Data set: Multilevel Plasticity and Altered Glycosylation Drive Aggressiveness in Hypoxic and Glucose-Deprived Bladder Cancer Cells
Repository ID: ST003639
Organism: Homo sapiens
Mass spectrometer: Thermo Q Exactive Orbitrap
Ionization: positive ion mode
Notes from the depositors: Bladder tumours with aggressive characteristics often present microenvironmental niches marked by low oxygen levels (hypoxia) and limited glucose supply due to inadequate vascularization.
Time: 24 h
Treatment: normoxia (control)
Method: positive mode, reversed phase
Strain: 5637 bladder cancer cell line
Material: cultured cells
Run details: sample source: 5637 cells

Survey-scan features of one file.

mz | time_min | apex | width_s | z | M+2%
86.0607 | 6.52 | 1.1e5 | 280 | - | -
143.0491 | 6.52 | 8.3e4 | 42 | - | -
253.1799 | 6.52 | 7.0e4 | 20 | - | -
136.0642 | 6.55 | 2.4e5 | 19 | - | -
272.9197 | 6.55 | 1.1e5 | 64 | - | -
101.0795 | 6.55 | 8.1e4 | 27 | - | -
174.1852 | 6.55 | 7.0e4 | 13 | - | -
154.9669 | 6.55 | 7.0e4 | 9 | - | -
199.9990 | 6.55 | 5.7e4 | 11 | - | -
191.0227 | 6.55 | 5.3e4 | 8 | - | -
468.3083 | 6.57 | 3.6e5 | 8 | - | -
136.0172 | 6.57 | 1.9e5 | 48 | - | -
136.0305 | 6.57 | 1.5e5 | 40 | - | -
155.0006 | 6.57 | 7.1e4 | 6 | - | -
81.0177 | 6.59 | 2.1e5 | 342 | - | -
136.0052 | 6.59 | 1.2e5 | 14 | - | -
238.1114 | 6.61 | 3.2e5 | 9 | - | -
263.1603 | 6.61 | 3.2e5 | 9 | - | -
135.9792 | 6.61 | 2.5e5 | 62 | - | -
286.3103 | 6.61 | 2.2e5 | 9 | - | -
254.0837 | 6.61 | 2.1e5 | 8 | - | -
235.0689 | 6.61 | 1.6e5 | 6 | - | -
293.1149 | 6.61 | 1.5e5 | 6 | - | -
368.0696 | 6.61 | 1.4e5 | 8 | - | -
425.0678 | 6.61 | 1.3e5 | 6 | - | -
418.3889 | 6.61 | 1.2e5 | 6 | - | -
206.1904 | 6.61 | 1.2e5 | 9 | - | -
306.2425 | 6.61 | 1.1e5 | 11 | - | -
282.1307 | 6.61 | 1.0e5 | 5 | - | -
118.0473 | 6.61 | 9.1e4 | 21 | - | -
421.2192 | 6.61 | 8.9e4 | 6 | - | -
102.0069 | 6.61 | 8.8e4 | 124 | - | -
253.0866 | 6.61 | 8.5e4 | 8 | - | -
159.1168 | 6.61 | 7.4e4 | 33 | - | -
313.1207 | 6.61 | 6.6e4 | 5 | - | -
384.0413 | 6.63 | 2.0e5 | 9 | - | -
98.5157 | 6.63 | 1.0e5 | 138 | - | -
166.0645 | 6.63 | 8.3e4 | 42 | - | -
181.1587 | 6.63 | 6.9e4 | 33 | - | -
149.0295 | 6.65 | 6.8e4 | 18 | - | -
109.0846 | 6.65 | 6.3e4 | 21 | - | -
145.9854 | 6.65 | 6.3e4 | 6 | - | -
407.7559 | 6.67 | 1.1e5 | 127 | - | -
263.2217 | 6.67 | 1.0e5 | 6 | - | -
74.5313 | 6.67 | 7.0e4 | 24 | - | -
131.0858 | 6.67 | 6.4e4 | 8 | - | -
153.0545 | 6.67 | 5.8e4 | 28 | - | -
136.0650 | 6.69 | 2.1e5 | 9 | - | -
136.0305 | 6.71 | 1.5e5 | 9 | - | -
241.0682 | 6.71 | 6.6e4 | 18 | - | -
253.1798 | 6.71 | 6.5e4 | 22 | - | -
183.1745 | 6.71 | 5.7e4 | 9 | - | -
115.9577 | 6.73 | 7.5e4 | 116 | - | -
154.9849 | 6.73 | 6.9e4 | 10 | - | -
141.1273 | 6.73 | 6.4e4 | 71 | - | -
195.1743 | 6.73 | 6.1e4 | 46 | - | -
198.1852 | 6.75 | 1.6e5 | 8 | - | -
165.0510 | 6.75 | 9.7e4 | 106 | - | -
129.1275 | 6.75 | 8.0e4 | 91 | - | -
91.0251 | 6.75 | 7.2e4 | 10 | - | -
148.1120 | 6.75 | 6.2e4 | 20 | - | -
114.0956 | 6.75 | 6.2e4 | 28 | - | -
104.0307 | 6.78 | 2.5e5 | 254 | - | -
99.5128 | 6.78 | 9.8e4 | 168 | - | -
328.3207 | 6.78 | 8.2e4 | 6 | - | -
231.9709 | 6.78 | 6.7e4 | 13 | - | -
258.8968 | 6.78 | 5.6e4 | 13 | - | -
99.5317 | 6.80 | 3.7e5 | 403 | - | -
152.0361 | 6.80 | 2.5e5 | 381 | - | -
356.3520 | 6.80 | 2.5e5 | 15 | 1 | -
124.0760 | 6.80 | 7.4e4 | 129 | - | -
272.9342 | 6.82 | 7.1e4 | 35 | - | -
417.8463 | 6.82 | 6.9e4 | 24 | - | -
363.1112 | 6.82 | 5.7e4 | 12 | - | -
127.9825 | 6.84 | 7.8e4 | 6 | - | -
213.1849 | 6.84 | 7.6e4 | 42 | - | -
190.1225 | 6.84 | 6.8e4 | 50 | - | -
149.0171 | 6.84 | 6.7e4 | 34 | - | -
370.3547 | 6.84 | 6.5e4 | 5 | - | -
136.0163 | 6.86 | 2.2e5 | 83 | - | -
135.1017 | 6.86 | 6.2e4 | 11 | - | -
147.0917 | 6.86 | 5.1e4 | 8 | - | -
103.1315 | 6.88 | 3.8e5 | 592 | - | -
263.1674 | 6.88 | 1.3e5 | 6 | - | -
401.8740 | 6.88 | 8.8e4 | 47 | - | -
514.4829 | 6.88 | 7.3e4 | 15 | - | -
125.9816 | 6.88 | 7.1e4 | 15 | - | -
102.0635 | 6.88 | 5.9e4 | 13 | - | -
94.5474 | 6.93 | 1.7e5 | 191 | - | -
257.0992 | 6.93 | 1.2e5 | 18 | - | -
537.1657 | 6.93 | 9.1e4 | 246 | - | -
392.2880 | 6.93 | 6.9e4 | 24 | - | -
94.5460 | 6.95 | 2.8e5 | 196 | - | -
214.9175 | 6.95 | 2.2e5 | 175 | - | -
110.0235 | 6.95 | 2.1e5 | 221 | - | -
168.9805 | 6.95 | 1.1e5 | 156 | - | -
136.0042 | 6.95 | 8.7e4 | 17 | - | -
205.1586 | 6.95 | 8.3e4 | 15 | - | -
326.9211 | 6.95 | 7.7e4 | 66 | - | -
329.9328 | 6.95 | 7.5e4 | 60 | - | -
